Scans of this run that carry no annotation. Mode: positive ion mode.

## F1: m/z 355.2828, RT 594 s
M/Z	abundance
315.1417	100.0
242.8303	83.3
268.9788	52.8
352.1354	44.4
351.8958	41.7

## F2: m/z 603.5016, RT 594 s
M/Z	abundance
603.4946	100.0
601.4777	25.7
365.1452	18.1
319.2310	13.8
319.2146	11.9
366.1411	8.2
321.2817	7.1
347.2454	6.6
484.3541	6.4
291.1906	6.0
365.0886	5.8
181.9772	5.5
318.2242	5.4
601.5511	5.4
327.1943	4.7
419.0207	4.7
595.4932	4.7
226.9268	4.2
311.2597	4.2
245.2202	3.8
560.5269	3.7
570.4149	3.7

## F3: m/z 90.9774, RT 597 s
M/Z	abundance
79.0026	100.0
85.9223	86.8
89.0040	77.9
87.9975	41.2

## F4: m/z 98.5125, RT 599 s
M/Z	abundance
87.0089	100.0
97.0097	40.9
91.0446	25.1
90.9347	15.1

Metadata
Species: Homo sapiens
Acquired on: maXis
Preparation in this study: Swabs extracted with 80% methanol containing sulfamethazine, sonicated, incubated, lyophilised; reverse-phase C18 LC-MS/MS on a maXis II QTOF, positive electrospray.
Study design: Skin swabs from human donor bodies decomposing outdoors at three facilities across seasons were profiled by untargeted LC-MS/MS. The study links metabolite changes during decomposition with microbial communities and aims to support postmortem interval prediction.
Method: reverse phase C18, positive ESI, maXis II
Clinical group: deceased
Treatment: decomposition of donor body outdoors
Extract: 80% methanol
Material: skin swab
Title: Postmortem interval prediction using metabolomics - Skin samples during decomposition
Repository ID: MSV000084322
